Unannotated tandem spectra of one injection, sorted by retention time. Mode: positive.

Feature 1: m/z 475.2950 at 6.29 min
msms:
  189.0256: 5
  249.0087: 5
  251.0318: 100
  252.0312: 8
  269.0417: 6
  307.0972: 99
  308.1019: 13
  363.1642: 60
  364.1671: 14
  419.2275: 7

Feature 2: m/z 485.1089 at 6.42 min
msms:
  182.9447: 2
  192.8939: 2
  220.9248: 2
  372.8501: 2
  485.1077: 100

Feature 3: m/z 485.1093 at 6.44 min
msms:
  132.0819: 2
  220.9240: 2
  485.1096: 100

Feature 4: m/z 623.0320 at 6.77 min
msms:
  125.9661: 4
  269.9242: 4
  287.9352: 4
  289.9334: 6
  331.9441: 12
  333.9386: 5
  351.9503: 8
  353.9464: 5
  373.9563: 4
  393.9626: 19
  395.9596: 4
  413.9710: 13
  415.9661: 12
  455.9835: 19
  457.9792: 5
  475.9887: 19
  477.9852: 32
  540.0042: 88
  541.0060: 10
  558.0158: 29
  623.0322: 100

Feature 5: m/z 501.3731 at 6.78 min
msms:
  64.9456: 4
  90.9479: 5
  128.9279: 3
  158.9444: 12
  184.8691: 5
  501.3745: 100

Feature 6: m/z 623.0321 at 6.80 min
msms:
  289.9316: 5
  329.9474: 4
  331.9449: 9
  333.9398: 4
  351.9511: 6
  353.9468: 5
  393.9639: 17
  395.9588: 4
  413.9710: 11
  415.9674: 9
  455.9841: 14
  457.9792: 5
  475.9898: 16
  477.9851: 33
  540.0040: 84
  541.0071: 10
  558.0149: 30
  623.0320: 100

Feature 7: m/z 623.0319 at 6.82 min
msms:
  269.9232: 4
  287.9350: 4
  289.9323: 6
  331.9451: 10
  351.9501: 8
  353.9478: 5
  373.9579: 4
  393.9633: 18
  413.9691: 13
  415.9653: 10
  455.9822: 18
  457.9794: 6
  475.9896: 19
  477.9853: 33
  540.0042: 85
  541.0064: 8
  558.0151: 28
  623.0319: 100

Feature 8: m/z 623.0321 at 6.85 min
msms:
  269.9237: 4
  289.9320: 7
  290.9144: 4
  291.9279: 4
  331.9449: 9
  333.9398: 4
  351.9525: 8
  353.9471: 4
  393.9644: 19
  413.9703: 13
  415.9659: 10
  455.9835: 17
  457.9802: 5
  475.9892: 20
  477.9861: 33
  540.0037: 84
  541.0065: 9
  558.0148: 29
  623.0318: 100

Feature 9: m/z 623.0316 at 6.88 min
msms:
  269.9254: 4
  289.9303: 4
  331.9429: 9
  333.9407: 3
  351.9506: 6
  373.9568: 4
  393.9633: 19
  413.9708: 13
  415.9658: 11
  455.9837: 16
  457.9803: 6
  475.9898: 19
  477.9851: 31
  540.0045: 82
  541.0080: 8
  558.0147: 29
  623.0318: 100

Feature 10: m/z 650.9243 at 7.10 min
msms:
  128.9319: 9
  242.8373: 15
  647.4614: 15
  648.4745: 12
  650.9195: 100

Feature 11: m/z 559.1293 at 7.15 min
msms:
  156.9839: 3
  158.9420: 5
  226.9353: 5
  242.8285: 5
  280.8966: 3
  288.9087: 3
  301.2049: 3
  356.8264: 4
  377.1953: 3
  559.1285: 100

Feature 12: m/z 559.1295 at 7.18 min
msms:
  225.0443: 1
  356.0657: 1
  357.0656: 1
  559.1287: 100

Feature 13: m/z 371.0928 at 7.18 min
msms:
  73.0152: 29
  74.0182: 5
  91.0290: 8
  149.0244: 15
  150.0195: 5
  151.0022: 8
  167.0355: 7
  250.9534: 7
  265.0031: 5
  266.9866: 65
  267.9875: 19
  268.9680: 30
  269.9653: 7
  281.0414: 21
  283.0209: 19
  284.9979: 100
  285.9979: 24
  286.9943: 16
  299.0488: 31
  300.0538: 21
  303.0107: 12
  355.0589: 6

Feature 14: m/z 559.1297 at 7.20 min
msms:
  90.9475: 1
  128.9284: 1
  158.9411: 1
  184.8714: 1
  216.9102: 1
  226.9347: 1
  255.1059: 1
  519.0361: 1
  522.8065: 1
  557.2634: 1
  559.1296: 100

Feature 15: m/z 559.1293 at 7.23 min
msms:
  80.9191: 3
  158.9430: 5
  184.8725: 4
  273.0141: 3
  353.0152: 3
  377.2019: 2
  544.9693: 2
  559.1281: 100

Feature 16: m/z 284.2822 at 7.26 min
msms:
  88.0463: 12
  93.0444: 4
  95.0568: 3
  102.0637: 15
  119.0636: 4
  128.0824: 4
  169.0817: 4
  173.1113: 3
  214.1482: 3
  220.8552: 4
  240.2515: 10
  282.2664: 4
  284.2830: 100

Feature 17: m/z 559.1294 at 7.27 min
msms:
  80.9187: 7
  90.9481: 8
  138.0113: 4
  158.9413: 6
  216.9039: 6
  244.8304: 5
  420.9883: 4
  559.1279: 100

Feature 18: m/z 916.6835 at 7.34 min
msms:
  104.0796: 19
  158.9406: 6
  184.0542: 24
  184.8678: 6
  226.9361: 5
  378.8968: 5
  458.8445: 6
  510.3878: 49
  511.3914: 13
  518.7622: 6
  572.3468: 7
  898.6732: 6
  900.6700: 5
  916.6837: 100

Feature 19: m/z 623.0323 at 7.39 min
msms:
  289.9305: 6
  291.9275: 4
  331.9452: 10
  351.9525: 7
  353.9481: 4
  393.9646: 22
  395.9589: 4
  413.9716: 12
  415.9666: 12
  455.9820: 17
  457.9792: 7
  475.9892: 21
  477.9854: 35
  540.0041: 92
  541.0073: 11
  558.0153: 28
  623.0319: 100

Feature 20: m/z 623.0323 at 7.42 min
msms:
  287.9361: 4
  289.9312: 5
  331.9440: 8
  351.9509: 8
  393.9640: 17
  395.9616: 4
  413.9709: 12
  415.9673: 12
  455.9828: 17
  457.9781: 4
  475.9906: 20
  477.9860: 30
  540.0042: 80
  541.0059: 8
  558.0149: 28
  623.0314: 100

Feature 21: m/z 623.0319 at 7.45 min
msms:
  289.9306: 6
  331.9438: 9
  351.9529: 5
  353.9453: 5
  393.9627: 17
  413.9705: 11
  415.9677: 12
  455.9815: 15
  457.9784: 4
  475.9903: 16
  477.9852: 32
  478.9853: 4
  540.0038: 83
  541.0069: 10
  558.0153: 25
  559.0202: 4
  623.0322: 100

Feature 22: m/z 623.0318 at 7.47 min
msms:
  289.9310: 5
  331.9432: 7
  351.9514: 7
  393.9634: 16
  413.9710: 10
  415.9662: 12
  455.9836: 14
  457.9792: 5
  475.9896: 17
  477.9854: 30
  540.0032: 77
  541.0079: 9
  558.0151: 26
  623.0323: 100

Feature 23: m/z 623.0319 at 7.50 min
msms:
  289.9308: 6
  331.9436: 10
  333.9380: 4
  351.9498: 6
  353.9475: 4
  393.9640: 17
  413.9702: 12
  415.9671: 11
  455.9833: 16
  457.9803: 5
  475.9901: 19
  477.9854: 30
  478.9786: 4
  540.0043: 85
  541.0098: 9
  558.0151: 26
  623.0314: 100

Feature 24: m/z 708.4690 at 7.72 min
msms:
  184.8705: 7
  216.9062: 5
  252.8649: 6
  284.7982: 6
  346.7793: 11
  708.4664: 100

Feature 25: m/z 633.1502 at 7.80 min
msms:
  158.9438: 2
  184.8726: 9
  266.9842: 1
  284.8031: 2
  285.9919: 1
  300.0654: 1
  346.7795: 3
  355.0612: 1
  357.0564: 5
  633.1502: 100

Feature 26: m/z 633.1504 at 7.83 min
msms:
  158.9429: 1
  170.9392: 1
  184.8704: 1
  223.0451: 1
  224.0441: 1
  225.0274: 1
  227.0209: 1
  284.8027: 1
  285.9981: 1
  294.8531: 1
  299.0528: 1
  355.0602: 1
  355.1916: 1
  356.0634: 1
  357.0567: 1
  362.0223: 1
  633.1495: 100

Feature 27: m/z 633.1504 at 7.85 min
msms:
  90.9479: 4
  158.9419: 5
  184.8678: 13
  226.9397: 3
  285.7990: 2
  294.8551: 5
  342.0026: 2
  346.7831: 3
  358.0546: 3
  506.8944: 2
  598.3938: 3
  633.1504: 100

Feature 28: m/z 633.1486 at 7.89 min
msms:
  80.9187: 4
  162.8856: 4
  184.8701: 6
  252.8724: 4
  285.8018: 4
  342.0029: 3
  346.7801: 6
  362.8450: 4
  395.3513: 4
  631.3970: 4
  633.1516: 100

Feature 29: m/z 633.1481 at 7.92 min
msms:
  165.0340: 5
  184.8687: 23
  226.8635: 5
  242.8305: 8
  284.7977: 6
  294.8508: 10
  325.1927: 6
  346.7803: 10
  352.7895: 4
  371.0955: 7
  633.1506: 100

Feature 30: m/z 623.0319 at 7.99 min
msms:
  269.9243: 4
  289.9301: 6
  290.9153: 4
  331.9438: 11
  333.9389: 4
  351.9505: 7
  353.9464: 4
  393.9625: 17
  395.9598: 4
  413.9710: 13
  415.9669: 13
  455.9828: 16
  457.9803: 6
  475.9895: 18
  477.9853: 31
  478.9828: 4
  540.0040: 80
  541.0070: 10
  558.0157: 27
  623.0321: 100

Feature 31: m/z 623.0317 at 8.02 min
msms:
  269.9232: 4
  289.9323: 6
  331.9433: 9
  351.9505: 8
  353.9472: 4
  393.9634: 19
  395.9610: 4
  413.9691: 11
  415.9659: 13
  455.9823: 16
  457.9786: 5
  475.9897: 19
  477.9863: 34
  540.0042: 85
  541.0084: 11
  558.0155: 28
  559.0166: 4
  623.0319: 100

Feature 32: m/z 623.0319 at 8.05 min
msms:
  289.9301: 5
  331.9435: 9
  351.9509: 6
  393.9634: 17
  413.9711: 11
  415.9660: 11
  455.9833: 14
  475.9903: 16
  477.9859: 26
  540.0040: 83
  541.0087: 7
  558.0145: 28
  623.0319: 100

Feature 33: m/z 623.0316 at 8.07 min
msms:
  269.9240: 4
  289.9317: 5
  291.9278: 4
  331.9432: 9
  351.9521: 6
  393.9629: 17
  413.9702: 11
  415.9655: 11
  455.9816: 16
  457.9796: 5
  475.9886: 19
  477.9856: 29
  478.9863: 4
  540.0042: 82
  541.0079: 8
  558.0142: 26
  623.0319: 100

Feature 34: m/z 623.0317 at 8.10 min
msms:
  269.9231: 4
  289.9303: 6
  331.9438: 9
  333.9381: 4
  351.9509: 8
  353.9464: 4
  373.9570: 4
  393.9635: 17
  395.9613: 4
  413.9708: 12
  415.9680: 11
  455.9826: 15
  457.9794: 6
  475.9899: 18
  477.9853: 32
  540.0040: 80
  541.0093: 9
  558.0149: 27
  623.0318: 100

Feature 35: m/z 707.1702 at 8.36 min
msms:
  140.0444: 1
  158.9390: 1
  184.8700: 2
  200.9381: 1
  224.0607: 1
  284.8016: 3
  302.8102: 1
  320.8603: 1
  344.7665: 1
  355.0586: 2
  356.0579: 4
  357.0593: 1
  359.0195: 1
  361.0171: 1
  429.0974: 1
  430.0863: 1
  431.0811: 1
  446.7137: 2
  447.7039: 1
  705.4792: 1
  707.1701: 100

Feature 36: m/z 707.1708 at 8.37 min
msms:
  73.0171: 1
  148.9172: 1
  184.8693: 2
  200.9334: 1
  205.0490: 1
  223.0469: 1
  225.0383: 1
  284.8014: 1
  284.9965: 1
  299.0519: 1
  300.0535: 1
  341.0070: 1
  342.7680: 1
  355.0621: 2
  356.0622: 1
  357.0652: 1
  359.0127: 1
  361.0152: 1
  371.1004: 1
  373.0914: 1
  446.7050: 1
  707.1703: 100

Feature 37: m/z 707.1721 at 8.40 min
msms:
  107.9384: 3
  123.0205: 3
  184.8693: 10
  190.8800: 4
  200.9314: 10
  225.0386: 3
  243.1194: 3
  284.8017: 9
  339.1863: 4
  346.7762: 3
  408.8092: 3
  466.7256: 4
  473.8326: 3
  522.7916: 3
  704.6980: 4
  705.5181: 3
  707.1710: 100

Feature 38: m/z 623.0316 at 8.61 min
msms:
  289.9327: 5
  331.9435: 9
  351.9518: 6
  393.9645: 15
  413.9699: 10
  415.9660: 9
  455.9823: 15
  457.9779: 6
  475.9898: 15
  477.9856: 31
  540.0045: 82
  541.0068: 9
  558.0164: 28
  623.0318: 100

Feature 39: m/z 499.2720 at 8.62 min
msms:
  90.9464: 7
  158.9433: 5
  162.8888: 8
  184.8698: 16
  226.9375: 4
  242.8316: 3
  244.8229: 5
  284.8030: 9
  285.7996: 8
  303.8110: 3
  497.2806: 5
  497.3797: 3
  499.2704: 100

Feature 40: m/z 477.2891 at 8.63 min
msms:
  138.8847: 4
  147.0963: 12
  154.0277: 3
  184.8714: 6
  185.8700: 3
  206.8790: 3
  251.0280: 3
  253.0282: 100
  254.0334: 15
  271.0385: 9
  307.0965: 3
  309.0939: 67
  310.0976: 6
  327.1060: 6
  365.1620: 25
  366.1626: 9
  383.1646: 7
  461.2640: 4

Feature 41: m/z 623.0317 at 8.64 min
msms:
  289.9312: 6
  331.9448: 10
  333.9389: 4
  351.9500: 7
  353.9475: 5
  373.9581: 4
  393.9641: 18
  395.9588: 4
  413.9715: 12
  415.9665: 11
  455.9831: 17
  457.9787: 5
  475.9897: 19
  477.9862: 30
  478.9869: 5
  540.0040: 88
  541.0056: 10
  558.0164: 29
  623.0314: 100

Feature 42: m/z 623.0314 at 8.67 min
msms:
  269.9237: 4
  287.9360: 4
  289.9310: 8
  290.9167: 4
  329.9486: 4
  331.9438: 10
  351.9525: 9
  353.9466: 4
  373.9551: 4
  393.9627: 20
  413.9700: 13
  415.9662: 12
  455.9823: 17
  457.9796: 6
  475.9896: 20
  477.9857: 34
  478.9859: 4
  540.0042: 85
  541.0054: 12
  558.0148: 30
  623.0309: 100

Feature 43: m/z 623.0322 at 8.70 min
msms:
  289.9327: 6
  291.9268: 4
  329.9507: 4
  331.9442: 11
  351.9515: 7
  353.9474: 4
  393.9637: 17
  413.9707: 11
  415.9676: 11
  455.9823: 13
  457.9786: 5
  475.9888: 18
  477.9846: 34
  540.0040: 84
  541.0071: 10
  558.0158: 26
  623.0320: 100

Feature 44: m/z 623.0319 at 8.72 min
msms:
  289.9313: 6
  291.9274: 4
  331.9427: 9
  351.9513: 7
  353.9467: 5
  373.9540: 4
  393.9636: 16
  413.9713: 12
  415.9675: 11
  455.9828: 16
  457.9790: 4
  475.9897: 18
  477.9857: 32
  540.0038: 85
  541.0073: 10
  558.0146: 28
  623.0319: 100

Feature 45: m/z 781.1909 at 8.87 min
msms:
  80.9176: 1
  162.8858: 1
  216.9050: 2
  223.0477: 3
  225.0266: 2
  252.8639: 2
  284.8013: 3
  285.0018: 2
  299.0521: 2
  301.0509: 2
  342.7673: 2
  344.7584: 2
  346.7785: 1
  355.0573: 4
  356.0668: 4
  357.0615: 3
  359.0245: 2
  361.0184: 2
  362.0155: 1
  373.0832: 2
  431.0770: 2
  781.1899: 100

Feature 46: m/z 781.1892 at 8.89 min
msms:
  109.0744: 3
  132.9645: 4
  185.8671: 3
  190.8848: 5
  216.9047: 6
  223.0487: 4
  226.9378: 7
  242.8322: 3
  284.8010: 13
  342.7600: 8
  344.7640: 4
  352.7981: 4
  356.0632: 4
  357.0605: 6
  358.0691: 7
  444.7199: 4
  448.6986: 4
  519.2610: 5
  679.4506: 4
  781.1903: 100

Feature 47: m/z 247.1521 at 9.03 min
msms:
  124.0613: 100
  125.0614: 5
  135.9460: 13
  148.0643: 32
  165.0939: 6

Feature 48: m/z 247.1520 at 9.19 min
msms:
  107.0321: 11
  124.0626: 100
  148.0633: 32
  162.0781: 6
  165.0932: 10

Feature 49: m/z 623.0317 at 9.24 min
msms:
  269.9240: 4
  289.9314: 8
  291.9275: 4
  331.9425: 12
  349.9540: 4
  351.9517: 9
  373.9564: 4
  393.9638: 21
  413.9734: 10
  415.9672: 10
  455.9848: 17
  457.9778: 5
  475.9896: 21
  477.9847: 34
  478.9858: 4
  540.0046: 85
  541.0083: 12
  558.0150: 29
  559.0201: 4
  623.0319: 100

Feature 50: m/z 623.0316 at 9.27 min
msms:
  289.9323: 6
  290.9169: 4
  291.9261: 4
  331.9433: 10
  333.9398: 4
  351.9499: 7
  353.9447: 6
  373.9560: 4
  393.9642: 19
  395.9571: 5
  413.9725: 13
  415.9671: 14
  455.9824: 20
  457.9791: 6
  475.9902: 24
  477.9855: 35
  478.9825: 4
  540.0047: 88
  541.0054: 11
  558.0162: 28
  559.0210: 4
  623.0319: 100

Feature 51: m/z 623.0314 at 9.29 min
msms:
  289.9313: 8
  291.9268: 5
  311.9387: 5
  331.9437: 12
  351.9534: 7
  353.9484: 4
  393.9631: 23
  395.9584: 4
  413.9712: 15
  415.9678: 12
  455.9826: 21
  457.9794: 5
  475.9905: 18
  477.9853: 33
  478.9839: 5
  540.0036: 90
  541.0062: 10
  558.0165: 31
  559.0165: 5
  623.0308: 100

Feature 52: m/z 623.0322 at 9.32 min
msms:
  125.9668: 4
  289.9335: 6
  331.9418: 8
  333.9422: 4
  351.9525: 9
  353.9471: 5
  373.9567: 4
  393.9629: 15
  413.9684: 9
  415.9658: 10
  455.9818: 16
  457.9809: 5
  475.9899: 18
  477.9853: 28
  478.9825: 5
  540.0031: 91
  541.0035: 8
  558.0151: 29
  623.0319: 100

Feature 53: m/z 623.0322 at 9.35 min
msms:
  289.9308: 5
  329.9479: 4
  331.9434: 9
  333.9423: 3
  351.9515: 7
  373.9579: 4
  393.9630: 19
  413.9696: 8
  415.9667: 12
  455.9815: 15
  457.9785: 6
  475.9877: 18
  477.9850: 30
  540.0038: 83
  541.0086: 12
  558.0161: 26
  623.0322: 100

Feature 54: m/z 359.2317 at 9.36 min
msms:
  80.9206: 5
  90.9494: 5
  158.9415: 6
  184.8693: 11
  185.1112: 5
  242.8366: 5
  303.1458: 6
  357.1909: 8
  359.2292: 100

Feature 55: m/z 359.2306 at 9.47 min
msms:
  90.9460: 4
  158.9414: 5
  184.8671: 6
  357.1935: 15
  359.2290: 100

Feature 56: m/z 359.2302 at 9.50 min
msms:
  90.9483: 15
  118.9502: 5
  132.9629: 6
  158.9454: 9
  184.8690: 7
  190.8831: 8
  201.1059: 5
  220.0047: 7
  222.9598: 5
  357.1944: 14
  357.2502: 9
  359.2293: 100

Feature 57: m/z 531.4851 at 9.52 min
msms:
  64.9462: 3
  80.9167: 6
  90.9481: 16
  158.9427: 43
  184.8705: 9
  226.9351: 17
  227.9427: 3
  298.9711: 3
  426.7983: 4
  531.4818: 100

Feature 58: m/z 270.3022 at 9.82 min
msms:
  102.1020: 3
  184.1893: 3
  186.2032: 32
  226.2375: 8
  270.3020: 100

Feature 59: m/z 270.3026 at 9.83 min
msms:
  83.0558: 3
  184.1835: 3
  186.2025: 32
  187.2054: 3
  204.0428: 3
  226.2351: 14
  227.1638: 3
  230.1264: 3
  270.3027: 100

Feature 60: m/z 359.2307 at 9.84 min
msms:
  90.9475: 24
  158.9401: 16
  184.8661: 4
  357.1858: 4
  359.2314: 100

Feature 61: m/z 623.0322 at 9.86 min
msms:
  90.9477: 6
  125.9667: 5
  158.9435: 8
  226.9340: 8
  269.9221: 6
  289.9327: 5
  291.9264: 4
  309.9432: 4
  329.9507: 6
  331.9451: 14
  393.9644: 16
  413.9709: 16
  415.9663: 10
  455.9824: 15
  457.9785: 7
  475.9891: 21
  477.9849: 37
  478.9785: 5
  540.0046: 81
  541.0114: 6
  558.0117: 25
  623.0324: 100

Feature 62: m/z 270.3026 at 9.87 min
msms:
  83.0536: 5
  102.1000: 6
  132.9638: 4
  158.1679: 4
  186.2002: 32
  187.2038: 8
  204.0433: 7
  226.2373: 20
  227.2434: 6
  230.1212: 5
  268.2560: 4
  270.3023: 100

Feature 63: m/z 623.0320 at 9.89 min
msms:
  158.9433: 8
  226.9346: 8
  289.9335: 6
  290.9131: 8
  291.9273: 5
  311.9344: 5
  331.9428: 10
  351.9516: 8
  353.9471: 5
  373.9511: 5
  393.9603: 15
  395.9581: 5
  413.9667: 10
  415.9657: 11
  455.9840: 17
  457.9731: 6
  475.9879: 16
  477.9856: 37
  540.0047: 95
  541.0062: 8
  558.0148: 33
  623.0313: 100

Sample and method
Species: Cyanobacteria
Mass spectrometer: maXis
Method: C18 reversed phase, ESI, maXis Q-TOF
Data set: Cyanobacteria extracts and fractions - LC-MSMS
